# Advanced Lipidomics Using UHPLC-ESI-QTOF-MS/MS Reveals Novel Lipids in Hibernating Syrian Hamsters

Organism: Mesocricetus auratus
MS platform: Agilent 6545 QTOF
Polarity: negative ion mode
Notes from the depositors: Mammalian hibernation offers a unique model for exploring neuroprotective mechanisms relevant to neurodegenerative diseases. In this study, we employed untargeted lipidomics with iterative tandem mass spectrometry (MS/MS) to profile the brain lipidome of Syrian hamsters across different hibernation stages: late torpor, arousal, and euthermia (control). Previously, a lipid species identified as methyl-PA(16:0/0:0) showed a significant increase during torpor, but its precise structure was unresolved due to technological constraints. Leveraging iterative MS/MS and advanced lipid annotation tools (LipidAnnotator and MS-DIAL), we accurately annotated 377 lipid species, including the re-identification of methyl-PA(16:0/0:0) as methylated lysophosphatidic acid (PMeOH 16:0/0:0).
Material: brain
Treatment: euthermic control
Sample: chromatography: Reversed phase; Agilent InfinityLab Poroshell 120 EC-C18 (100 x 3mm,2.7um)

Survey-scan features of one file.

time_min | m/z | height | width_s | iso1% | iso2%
8.25 | 228.938 | 9.4e2 | 11 | - | -
8.26 | 147.004 | 1.5e3 | 28 | - | -
8.27 | 608.525 | 4.3e3 | 8 | 45 | 12
8.27 | 470.278 | 2.8e3 | 57 | 36 | -
8.27 | 180.974 | 1.1e3 | 28 | - | -
8.28 | 715.972 | 1.6e3 | 73 | - | -
8.28 | 115.920 | 1.6e3 | 50 | - | -
8.28 | 146.968 | 1.0e3 | 9 | - | -
8.29 | 838.551 | 2.5e3 | 25 | - | -
8.29 | 849.552 | 1.0e3 | 9 | - | -
8.30 | 611.499 | 1.2e3 | 8 | - | -
8.30 | 180.939 | 9.8e2 | 15 | - | -
8.30 | 429.013 | 1.0e3 | 16 | - | -
8.30 | 143.991 | 9.8e2 | 11 | - | -
8.31 | 387.025 | 2.5e3 | 28 | - | -
8.31 | 305.022 | 1.8e3 | 29 | - | -
8.32 | 887.566 | 4.2e3 | 6 | 59 | 19
8.32 | 347.010 | 2.1e3 | 26 | - | -
8.33 | 847.558 | 2.0e3 | 10 | - | -
8.33 | 469.026 | 1.7e3 | 28 | - | -
8.34 | 774.528 | 4.1e3 | 12 | 47 | -
8.34 | 593.019 | 1.5e3 | 15 | - | -
8.34 | 1006.008 | 9.2e2 | 15 | - | -
8.35 | 149.978 | 1.7e3 | 32 | - | -
8.36 | 481.425 | 2.9e3 | 38 | - | -
8.37 | 443.259 | 1.3e3 | 27 | - | -
8.37 | 182.970 | 9.5e2 | 29 | - | -
8.38 | 913.579 | 3.4e3 | 8 | 45 | 19
8.38 | 822.529 | 1.7e3 | 11 | - | -
8.38 | 519.287 | 1.4e3 | 79 | - | -
8.39 | 788.524 | 3.4e3 | 9 | 48 | -
8.39 | 171.101 | 1.4e3 | 88 | - | -
8.40 | 740.522 | 6.8e3 | 10 | - | -
8.40 | 812.543 | 2.9e3 | 22 | - | -
8.40 | 145.050 | 9.5e2 | 39 | - | -
8.40 | 509.373 | 9.4e2 | 15 | - | -
8.40 | 904.526 | 9.2e2 | 11 | 62 | -
8.40 | 837.547 | 7.7e3 | 28 | - | -
8.40 | 168.971 | 4.3e3 | 69 | - | -
8.40 | 968.596 | 1.3e3 | 12 | 59 | -
8.41 | 131.034 | 1.4e3 | 35 | - | -
8.42 | 860.591 | 5.5e3 | 9 | 54 | 20
8.42 | 792.553 | 4.9e3 | 8 | 54 | 19
8.42 | 846.601 | 4.7e3 | 6 | - | -
8.43 | 741.526 | 3.2e3 | 11 | 35 | -
8.44 | 185.081 | 1.1e3 | 36 | - | -
8.45 | 847.603 | 2.6e3 | 7 | 36 | -
8.45 | 121.029 | 1.5e3 | 52 | - | -
8.45 | 277.183 | 6.3e3 | 26 | - | -
8.45 | 843.593 | 2.4e3 | 12 | - | -
8.45 | 868.507 | 1.2e3 | 10 | - | -
8.45 | 764.294 | 1.1e3 | 10 | 40 | -
8.45 | 482.428 | 1.1e3 | 30 | - | -
8.46 | 305.214 | 4.0e3 | 25 | - | -
8.46 | 844.490 | 1.6e3 | 10 | 48 | -
8.46 | 832.584 | 1.4e3 | 7 | 48 | -
8.46 | 850.497 | 1.1e3 | 9 | 47 | -
8.47 | 395.313 | 2.5e3 | 75 | - | -
8.47 | 831.497 | 2.1e3 | 10 | - | -
8.47 | 297.152 | 2.0e3 | 12 | - | -
8.47 | 600.288 | 1.9e3 | 9 | - | -
8.47 | 1494.031 | 1.8e3 | 6 | 102 | 63
8.47 | 1516.013 | 1.7e3 | 7 | 102 | 45
8.47 | 540.268 | 1.6e3 | 10 | 48 | -
8.47 | 804.471 | 1.6e3 | 9 | 41 | -
8.47 | 704.273 | 1.3e3 | 12 | - | -
8.47 | 814.552 | 1.2e3 | 12 | - | -
8.47 | 853.512 | 1.0e3 | 10 | - | -
8.48 | 992.521 | 4.9e3 | 10 | - | -
8.48 | 867.594 | 3.0e3 | 15 | 44 | -
8.48 | 797.551 | 1.8e3 | 8 | - | -
8.48 | 791.535 | 1.7e3 | 8 | - | -
8.48 | 682.291 | 1.4e3 | 9 | 42 | -
8.48 | 860.532 | 1.1e3 | 20 | - | -
8.48 | 892.473 | 1.0e3 | 11 | - | -
8.49 | 291.199 | 5.4e3 | 26 | 23 | -
8.49 | 1074.524 | 2.6e3 | 10 | 57 | 22
8.49 | 622.270 | 2.4e3 | 9 | - | -
8.49 | 855.513 | 1.9e3 | 9 | - | -
8.49 | 948.592 | 1.4e3 | 15 | 59 | -
8.49 | 924.594 | 1.3e3 | 12 | - | -
8.49 | 950.510 | 1.2e3 | 10 | 55 | -
8.49 | 278.186 | 1.2e3 | 24 | - | -
8.49 | 1156.525 | 1.1e3 | 12 | - | -
8.49 | 841.528 | 9.0e2 | 9 | 77 | -
8.50 | 787.556 | 6.6e3 | 9 | 52 | -
8.50 | 842.590 | 5.6e3 | 10 | - | -
8.50 | 858.525 | 5.5e3 | 17 | - | -
8.50 | 813.548 | 2.6e3 | 15 | - | -
8.50 | 319.230 | 2.2e3 | 22 | - | -
8.50 | 763.512 | 1.7e3 | 7 | - | -
8.50 | 850.593 | 1.1e3 | 10 | - | -
8.50 | 848.566 | 1.1e3 | 7 | - | -
8.50 | 790.532 | 3.7e3 | 8 | - | -
8.50 | 796.548 | 3.4e3 | 8 | - | -
8.50 | 993.524 | 2.6e3 | 11 | 36 | -
8.50 | 306.217 | 9.2e2 | 10 | - | -
8.51 | 866.590 | 5.8e3 | 16 | - | -
8.51 | 889.641 | 1.1e3 | 5 | - | -
8.51 | 518.293 | 1.1e3 | 19 | - | -
8.51 | 866.468 | 9.6e2 | 11 | 55 | -
8.52 | 735.540 | 1.5e3 | 9 | 58 | -
8.52 | 941.531 | 1.3e3 | 17 | 43 | -
8.52 | 789.564 | 1.2e3 | 10 | - | -
8.52 | 820.549 | 1.2e3 | 7 | - | -
8.53 | 468.281 | 4.2e3 | 27 | - | -
8.53 | 213.185 | 9.5e2 | 6 | - | -
8.55 | 859.528 | 2.7e3 | 18 | - | -
8.55 | 1022.530 | 1.2e3 | 17 | - | -
8.56 | 752.523 | 1.0e3 | 7 | - | -
8.57 | 940.528 | 2.4e3 | 18 | - | -
8.57 | 471.280 | 9.6e2 | 27 | - | -
8.58 | 945.567 | 2.2e3 | 10 | 61 | 25
8.58 | 187.096 | 1.5e3 | 46 | - | -
8.59 | 1027.570 | 1.3e3 | 8 | 49 | -
8.60 | 482.298 | 1.1e3 | 31 | - | -
8.60 | 702.507 | 9.7e2 | 8 | 43 | -
8.61 | 396.315 | 9.9e2 | 39 | - | -
8.61 | 972.602 | 9.2e2 | 7 | 56 | 62
8.62 | 593.019 | 1.1e3 | 25 | - | -
8.63 | 119.923 | 2.1e3 | 51 | - | -
8.63 | 776.580 | 1.4e3 | 13 | 52 | -
8.63 | 120.039 | 9.8e2 | 41 | - | -
8.64 | 889.581 | 1.6e3 | 13 | - | -
8.64 | 441.262 | 1.3e3 | 66 | - | -
8.64 | 156.942 | 1.2e3 | 25 | - | -
8.65 | 880.525 | 2.2e3 | 11 | - | -
8.65 | 455.278 | 9.7e2 | 60 | - | -
8.66 | 962.527 | 9.6e2 | 11 | - | -
8.67 | 854.589 | 2.6e3 | 10 | 59 | -
8.67 | 672.496 | 2.1e3 | 11 | 56 | -
8.67 | 1100.538 | 1.7e3 | 10 | 56 | 23
8.67 | 893.608 | 1.0e3 | 12 | - | -
8.67 | 830.488 | 9.4e2 | 7 | - | -
8.68 | 936.533 | 6.5e3 | 10 | 51 | -
8.68 | 708.307 | 1.1e3 | 10 | 38 | -
8.68 | 566.283 | 1.0e3 | 12 | - | -
8.69 | 996.009 | 5.0e3 | 100 | - | -
8.70 | 862.516 | 1.5e3 | 9 | - | -
8.70 | 1082.789 | 9.2e2 | 7 | - | -
8.70 | 1018.536 | 2.6e3 | 11 | 59 | -
8.70 | 745.592 | 2.5e3 | 8 | - | -
8.70 | 1516.116 | 1.9e3 | 6 | 104 | 58
8.70 | 824.508 | 1.7e3 | 9 | 53 | -
8.70 | 1034.789 | 1.6e3 | 7 | 63 | 34
8.70 | 648.285 | 1.3e3 | 11 | 38 | -
8.70 | 394.317 | 1.0e3 | 18 | - | -
8.71 | 874.534 | 4.5e3 | 7 | 58 | 26
8.71 | 813.570 | 2.8e3 | 10 | - | -
8.71 | 842.609 | 2.0e3 | 7 | 48 | -
8.71 | 787.585 | 1.8e3 | 8 | - | -
8.71 | 857.514 | 1.5e3 | 11 | - | -
8.72 | 827.601 | 6.0e3 | 7 | - | -
8.72 | 941.003 | 4.6e3 | 75 | - | -
8.72 | 824.585 | 3.9e3 | 10 | - | -
8.72 | 906.590 | 2.4e3 | 7 | 48 | 25
8.72 | 1020.774 | 1.8e3 | 7 | 71 | 26
8.72 | 768.579 | 1.6e3 | 7 | 52 | -
8.72 | 870.644 | 1.5e3 | 7 | 49 | -
8.72 | 626.304 | 1.3e3 | 10 | - | -
8.72 | 1048.805 | 1.2e3 | 7 | 69 | -
8.72 | 1068.774 | 1.2e3 | 7 | 62 | -
8.72 | 1054.758 | 1.1e3 | 8 | 68 | -
8.73 | 788.585 | 6.8e3 | 7 | 47 | 15
8.73 | 988.591 | 2.2e3 | 9 | 65 | 22
8.73 | 822.514 | 1.8e3 | 8 | 53 | -
8.73 | 816.549 | 1.3e3 | 9 | 44 | -
8.73 | 1070.593 | 1.0e3 | 8 | - | -
8.74 | 884.607 | 7.9e3 | 9 | 47 | -
8.74 | 902.565 | 6.3e3 | 8 | 66 | -
8.74 | 966.609 | 3.4e3 | 8 | 54 | 23
8.74 | 826.551 | 1.4e3 | 9 | 68 | -
8.74 | 865.610 | 9.8e2 | 8 | - | -
8.75 | 740.522 | 2.9e3 | 10 | 49 | -
8.75 | 814.574 | 1.6e3 | 9 | - | -
8.75 | 846.525 | 3.6e3 | 8 | 51 | -
8.75 | 825.585 | 1.8e3 | 10 | - | -
8.76 | 928.528 | 1.7e3 | 8 | 48 | -
8.76 | 681.530 | 1.3e3 | 36 | - | -
8.76 | 888.611 | 1.0e3 | 15 | - | -
8.77 | 904.617 | 3.4e3 | 10 | 59 | -
8.77 | 101.933 | 2.4e3 | 59 | - | -
8.78 | 468.281 | 3.8e3 | 5 | - | -
8.79 | 994.526 | 1.0e3 | 12 | - | -
8.80 | 913.534 | 1.2e3 | 7 | - | -
8.80 | 830.524 | 3.7e3 | 12 | 57 | 19
8.81 | 223.019 | 1.3e3 | 23 | - | -
8.83 | 912.526 | 1.6e3 | 11 | - | -
8.84 | 167.975 | 1.6e3 | 8 | - | -
8.85 | 1132.525 | 9.8e2 | 6 | 48 | -
8.85 | 616.430 | 1.4e3 | 7 | - | -
8.86 | 540.268 | 1.5e3 | 7 | 34 | -
8.86 | 495.441 | 1.0e3 | 35 | - | -
8.87 | 623.522 | 6.6e3 | 8 | 25 | -
8.87 | 668.455 | 1.8e3 | 7 | 65 | -
8.87 | 792.743 | 1.6e3 | 7 | 65 | -
8.87 | 618.429 | 1.4e3 | 7 | 46 | -
8.87 | 497.436 | 9.9e2 | 7 | - | -
8.88 | 820.775 | 2.4e3 | 7 | 62 | -
8.88 | 158.974 | 2.0e3 | 8 | - | -
